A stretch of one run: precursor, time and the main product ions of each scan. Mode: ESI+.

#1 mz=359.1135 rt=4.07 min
mass/charge	RA
359.116	1.000
344.089	0.203
298.081	0.186
326.083	0.185
162.057	0.089
328.058	0.083
238.000	0.081
343.074	0.079
327.088	0.062
330.128	0.056
351.198	0.056
165.048	0.051
228.080	0.047
335.137	0.047
265.011	0.045
325.114	0.043
262.057	0.041
292.902	0.041

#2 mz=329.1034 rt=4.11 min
mass/charge	RA
329.105	1.000
149.061	0.126
286.079	0.111
299.060	0.111
297.078	0.106
251.068	0.085
263.072	0.083
309.094	0.075
303.033	0.073
194.942	0.070
145.048	0.068
226.045	0.065
284.068	0.065
269.083	0.063
175.968	0.060
241.080	0.060
121.096	0.058
244.996	0.058

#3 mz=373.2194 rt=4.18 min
mass/charge	RA
373.218	1.000
287.118	0.120
331.240	0.117
323.859	0.113
241.077	0.106
228.057	0.099
291.005	0.099
365.153	0.099
124.038	0.095
191.025	0.085
349.139	0.074
284.129	0.071
258.956	0.064
189.076	0.060
294.955	0.057
302.973	0.049
344.968	0.046
355.077	0.046

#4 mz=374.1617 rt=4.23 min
mass/charge	RA
325.121	1.000
293.135	0.679
326.125	0.528
318.119	0.519
228.057	0.387
374.158	0.359
152.026	0.340
149.131	0.302
158.988	0.302
326.007	0.293
341.000	0.283
252.101	0.245
351.962	0.226
269.115	0.208
349.167	0.208
199.028	0.198
213.058	0.198
170.992	0.189

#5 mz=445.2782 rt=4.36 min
mass/charge	RA
445.279	1.000
385.236	0.039
322.655	0.036
307.927	0.033
237.035	0.031
337.924	0.029
410.120	0.029
205.001	0.025
328.146	0.025
368.448	0.025
191.062	0.024
443.259	0.024
301.002	0.023
414.945	0.023
287.088	0.021
376.873	0.020
440.332	0.018
346.081	0.014

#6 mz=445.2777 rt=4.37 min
mass/charge	RA
445.279	1.000
267.120	0.033
307.082	0.033
376.152	0.031
85.022	0.029
380.972	0.026
376.886	0.025
394.705	0.025
404.052	0.024
425.145	0.024
186.919	0.023
253.876	0.023
264.079	0.023
339.159	0.021
360.802	0.021
437.254	0.021
443.056	0.021
278.825	0.020

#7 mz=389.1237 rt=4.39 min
mass/charge	RA
389.128	1.000
359.080	0.916
374.098	0.366
341.075	0.278
197.005	0.184
169.012	0.181
163.074	0.165
235.065	0.126
342.069	0.091
243.007	0.087
331.101	0.087
245.079	0.084
387.222	0.084
180.996	0.081
271.095	0.081
164.042	0.078
196.978	0.074
294.957	0.074

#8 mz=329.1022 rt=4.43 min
mass/charge	RA
329.105	1.000
296.071	0.419
268.074	0.366
314.084	0.181
260.107	0.132
276.973	0.132
266.968	0.125
266.909	0.121
269.063	0.121
253.059	0.113
151.008	0.102
309.187	0.094
294.011	0.091
105.027	0.083
202.103	0.083
240.081	0.083
308.972	0.083
221.145	0.079

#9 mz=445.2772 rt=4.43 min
mass/charge	RA
445.282	1.000
267.063	0.103
366.866	0.096
160.986	0.093
226.912	0.089
259.856	0.079
195.119	0.076
312.970	0.076
406.161	0.076
365.954	0.072
124.990	0.065
238.850	0.065
308.920	0.065
229.057	0.062
430.907	0.062
378.809	0.055
335.063	0.052
274.866	0.045

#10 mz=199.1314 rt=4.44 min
mass/charge	RA
81.028	1.000
139.072	0.549
159.971	0.166
193.002	0.166
82.033	0.153
165.088	0.140
149.008	0.119
158.954	0.111
111.041	0.102
169.986	0.102
81.000	0.098
131.000	0.085
177.982	0.085
113.961	0.064
158.977	0.060
176.008	0.051

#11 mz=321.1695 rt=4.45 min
mass/charge	RA
321.167	1.000
165.077	0.161
259.019	0.116
219.877	0.105
289.045	0.101
235.165	0.097
238.034	0.094
234.997	0.090
245.027	0.082
295.940	0.082
273.053	0.079

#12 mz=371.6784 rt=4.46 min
mass/charge	RA
371.678	1.000
349.664	0.086
327.162	0.050
325.129	0.048
299.119	0.035
307.146	0.035
217.065	0.034
271.064	0.034
240.138	0.029
251.097	0.029
272.139	0.029
286.111	0.029
326.672	0.029
335.677	0.029
316.294	0.028
226.049	0.027
314.071	0.026
280.128	0.025

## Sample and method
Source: Citrus sinensis
Instrument: maXis 4G
Study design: Leaf tissues from one branch of a Bridal Sachet sweet orange plant were sampled for a 3D leaf metabolite mapping experiment. Healthy and HLB (citrus greening)-infected plants were sampled.
Extract: ethanol (100%)
Material: leaf
Project: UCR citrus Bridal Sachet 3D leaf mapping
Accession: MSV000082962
